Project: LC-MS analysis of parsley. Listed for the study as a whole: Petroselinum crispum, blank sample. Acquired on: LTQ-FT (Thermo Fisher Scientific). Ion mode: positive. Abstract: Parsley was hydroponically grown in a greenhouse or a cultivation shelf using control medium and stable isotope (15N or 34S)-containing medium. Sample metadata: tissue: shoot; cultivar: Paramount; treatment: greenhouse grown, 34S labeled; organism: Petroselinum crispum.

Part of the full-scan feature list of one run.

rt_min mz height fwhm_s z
97.69 784.4619 2.7e4 18 1
97.69 984.5947 2.4e4 21 1
97.73 864.5264 7.8e4 23 1
97.73 630.5096 4.1e4 152 1
97.73 847.5010 2.8e4 23 1
97.82 662.4398 4.7e4 39 -
97.93 518.3476 2.0e4 101 1
98.01 721.4039 3.3e4 17 1
98.01 759.3632 3.0e4 25 1
98.23 403.2324 3.1e4 23 -
98.23 573.3220 2.7e4 23 1
98.31 984.5910 1.6e4 20 -
98.36 677.3784 5.1e4 23 1
98.36 715.3349 4.4e4 27 1
98.36 817.4506 2.8e4 23 -
98.36 549.2858 2.1e4 23 -
98.36 847.5029 1.8e4 23 -
98.41 796.5220 1.3e5 30 1
98.41 801.4762 1.9e4 34 -
98.62 409.2742 8.1e4 29 1
98.68 655.3310 2.1e4 19 -
98.72 633.3546 5.9e4 25 1
98.72 671.3091 5.0e4 21 1
98.72 764.5268 1.5e4 17 -
98.76 712.4644 4.8e4 41 1
98.80 820.5248 2.1e4 18 1
98.90 506.2546 6.1e4 20 1
98.90 489.2285 1.9e4 20 -
99.06 589.3270 7.1e4 28 1
99.06 627.2823 7.0e4 28 1
99.06 611.3104 3.0e4 25 -
99.06 620.3701 2.0e4 16 -
99.06 409.2256 1.9e4 20 -
99.15 421.2015 2.6e4 28 -
99.15 639.4028 2.3e4 59 1
99.23 205.1952 6.1e4 38 1
99.23 655.3789 3.0e4 25 -
99.38 576.3424 6.5e4 23 1
99.38 365.1994 6.4e4 27 1
99.38 722.3951 2.1e4 44 -
99.38 527.2898 1.9e4 23 -
99.38 943.5180 1.7e4 27 1
99.42 545.2999 1.6e5 23 1
99.42 583.2563 1.6e5 23 1
99.42 567.2823 1.1e5 23 1
99.42 590.3588 4.7e4 17 -
99.42 705.4193 3.2e4 44 -
99.46 794.5070 1.2e5 27 1
99.46 820.5586 4.4e4 27 1
99.46 903.5278 4.1e4 32 1
99.46 959.4911 3.2e4 27 1
99.46 647.4208 2.9e4 32 1
99.46 547.6014 1.7e4 181 -
99.49 665.4272 4.9e4 37 1
99.49 503.3739 2.3e4 36 -
99.54 878.5282 6.1e4 32 1
99.54 721.3943 5.1e4 44 -
99.54 777.4732 1.6e4 22 -
99.69 299.2007 4.6e4 45 -
99.69 602.3603 3.1e4 21 1
99.69 522.2948 1.8e4 31 -
99.69 672.3729 1.7e4 91 -
99.77 501.2737 1.9e5 24 1
99.77 539.2295 1.9e5 24 1
99.77 532.3158 1.2e5 24 1
99.77 321.1729 1.1e5 24 1
99.77 546.3324 9.1e4 20 1
99.77 581.4000 8.8e4 79 1
99.77 483.2628 3.8e4 27 -
99.77 631.3998 2.3e4 52 -
99.77 588.3416 2.1e4 24 -
99.77 632.4062 1.8e4 59 -
99.83 696.4336 2.6e4 24 -
99.83 644.5919 1.9e4 119 -
99.89 480.1578 2.1e4 27 -
100.01 667.6064 2.5e4 110 -
100.06 277.1467 1.0e5 19 1
100.06 367.1966 7.7e4 19 -
100.10 939.5679 1.2e5 24 -
100.10 712.4643 1.0e5 19 1
100.10 268.2063 3.2e4 19 -
100.10 341.2112 2.9e4 18 -
100.10 695.4368 2.7e4 14 -
100.10 571.2668 2.6e4 11 -
100.10 369.2082 2.5e4 12 -
100.10 544.3170 2.5e4 18 -
100.10 960.4975 2.1e4 19 -
100.10 780.4215 2.1e4 15 -
100.14 495.2031 1.7e5 16 1
100.14 488.2899 1.6e5 18 1
100.14 502.3047 1.6e5 18 1
100.14 587.2417 3.8e4 15 -
100.14 558.3334 3.7e4 16 -
100.14 546.5979 3.2e4 215 -
100.14 578.3890 1.9e4 11 -
100.14 530.3393 1.7e4 11 -
100.14 631.4060 1.6e4 16 -
100.17 815.4363 1.3e5 14 1
100.17 583.4154 1.1e5 19 1
100.17 777.4801 7.7e4 11 1
100.17 799.4605 6.2e4 18 1
100.17 679.4069 4.4e4 11 -
100.17 597.4167 3.8e4 11 -
100.21 323.1707 1.5e5 13 1
100.21 451.1769 1.3e5 15 1
100.21 444.2631 9.2e4 15 1
100.21 459.2773 3.8e4 9 -
100.21 233.1204 3.1e4 11 -
100.21 737.4958 2.4e4 116 -
100.21 413.2204 2.2e4 11 -
100.21 409.2699 2.2e4 19 -
100.21 486.3162 1.7e4 11 -
100.25 435.2028 1.6e5 15 1
100.29 838.5544 7.3e4 43 1
100.29 720.5087 4.4e4 27 -
100.29 342.2552 3.0e4 15 -
100.29 554.3474 2.6e4 9 -
100.29 513.2960 1.8e4 21 -
100.29 705.5319 1.8e4 9 -
100.33 736.4897 5.2e4 130 -
100.33 717.5216 3.3e4 30 1
100.33 349.2529 3.2e4 13 -
100.33 606.3526 2.4e4 19 -
100.33 664.4505 2.1e4 17 -
100.33 565.1568 1.7e4 36 -
100.33 505.3330 1.6e4 17 -
100.33 473.3051 1.5e4 43 -
100.36 970.6122 9.0e4 19 1
100.36 824.5522 4.0e4 14 1
100.36 814.5547 3.9e4 33 -
100.36 279.1445 2.9e4 10 -
100.36 773.5224 2.9e4 15 -
100.36 297.1551 2.4e4 10 -
100.36 738.4796 2.2e4 21 -
100.36 611.4691 2.0e4 10 -
100.36 420.1946 1.8e4 8 -
100.36 750.5344 1.6e4 9 -
100.39 386.2211 1.6e5 12 1
100.39 651.1567 9.0e4 57 1
100.39 1016.6083 6.4e4 12 1
100.39 836.5582 3.9e4 50 1
100.39 704.5225 3.8e4 95 -
100.39 596.3247 3.0e4 12 1
100.39 840.5585 2.6e4 23 -
100.39 656.4013 1.7e4 55 -
100.39 490.3017 1.7e4 11 -
100.43 959.4933 3.4e4 10 -
100.43 671.3696 3.1e4 37 -
100.43 563.3330 1.9e4 14 -
100.43 450.2674 1.6e4 73 -
100.49 266.2327 5.9e4 80 -
100.53 491.3159 5.8e4 34 -
100.53 831.5120 3.3e4 22 -
100.53 492.3164 3.1e4 36 -
100.53 721.5086 2.5e4 30 -
100.56 867.5514 7.0e4 30 1
100.56 367.2630 5.3e4 15 -
100.56 339.1589 4.9e4 12 -
100.56 198.1853 1.8e4 123 -
100.56 635.4165 1.7e4 39 -
100.61 972.5805 1.9e5 12 1
100.61 224.1859 2.0e4 25 -
100.66 673.4322 1.5e5 22 1
100.66 731.4355 1.5e5 24 1
100.66 655.4009 2.8e4 32 -
100.66 628.1955 2.5e4 95 1
100.66 744.4915 1.7e4 17 -
100.70 818.5430 8.2e4 18 1
100.70 815.4359 8.1e4 14 1
100.70 799.4603 6.5e4 13 -
100.70 777.4817 6.1e4 13 -
100.70 717.5179 2.8e4 27 -
100.70 563.2977 2.7e4 26 -
100.70 779.5053 1.9e4 13 -
100.75 529.3898 9.5e4 20 1
100.75 552.3352 4.0e4 14 -
100.75 709.4552 2.2e4 17 -
100.79 949.4784 7.1e4 11 1
100.79 547.3981 2.6e4 17 -
100.79 632.4064 2.0e4 40 -
100.82 409.2741 2.0e4 14 -
100.82 786.5730 1.9e4 24 -
100.82 283.2060 1.9e4 12 -
100.82 789.3035 1.6e4 24 -
100.86 336.3243 2.8e4 20 -
100.86 708.5209 2.2e4 22 -
100.86 735.5443 2.1e4 18 -
100.86 428.3380 1.7e4 26 -
100.89 743.4291 3.3e4 16 -
100.89 421.2015 3.3e4 17 -
100.89 742.4875 2.8e4 31 -
100.89 751.5348 2.4e4 63 -
100.89 705.5198 1.8e4 48 -
100.89 764.5231 1.5e4 24 -
100.92 759.4111 6.1e4 16 1
100.92 703.4425 3.4e4 18 -
100.92 878.5538 3.0e4 10 -
100.92 744.4348 2.6e4 18 -
100.92 597.3972 1.7e4 17 -
100.92 422.2021 1.7e4 14 -
